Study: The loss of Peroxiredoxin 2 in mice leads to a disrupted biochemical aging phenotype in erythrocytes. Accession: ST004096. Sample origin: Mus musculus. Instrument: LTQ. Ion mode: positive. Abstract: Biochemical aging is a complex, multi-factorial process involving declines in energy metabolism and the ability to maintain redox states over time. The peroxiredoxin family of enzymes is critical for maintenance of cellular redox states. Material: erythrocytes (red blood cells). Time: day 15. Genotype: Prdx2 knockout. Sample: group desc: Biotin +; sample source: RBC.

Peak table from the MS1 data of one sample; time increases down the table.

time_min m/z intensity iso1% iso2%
5.77 876.5 2.2e4 - -
5.77 274.1 2.0e4 - -
5.77 776.5 1.8e4 - -
5.77 829.7 1.7e4 - -
5.77 815.2 1.6e4 - -
5.77 825.9 1.6e4 - -
5.77 534.3 1.4e4 - -
5.77 214.2 1.4e4 - -
5.77 381.6 1.3e4 - -
5.77 153.2 1.3e4 - -
5.77 350.4 1.3e4 - -
5.77 305.3 1.2e4 - -
5.77 262.1 1.2e4 - -
5.77 670.6 1.2e4 - -
5.77 248.1 1.1e4 - -
5.77 569.6 1.1e4 - -
5.77 143.2 1.0e4 - -
5.77 916.5 9.9e3 - -
5.77 447.3 9.2e3 - -
5.77 236.2 8.8e3 - -
5.77 748.3 8.5e3 - -
5.77 656.4 8.3e3 - -
5.77 439.4 5.5e4 - -
5.77 320.2 3.3e4 - -
5.77 364.2 3.1e4 - -
5.77 842.4 2.8e4 61 -
5.77 389.3 2.5e4 - -
5.77 365.3 2.3e4 - -
5.77 565.8 1.9e4 - -
5.77 423.1 1.8e4 - -
5.77 857.5 1.7e4 - -
5.77 216.3 1.4e4 - -
5.77 914.2 1.4e4 62 -
5.77 276.2 1.3e4 - -
5.77 424.1 1.1e4 - -
5.77 260.1 9.6e3 - -
5.78 344.1 6.1e4 - -
5.78 482.0 5.7e4 - -
5.78 186.1 3.4e4 - -
5.78 803.9 3.2e4 - -
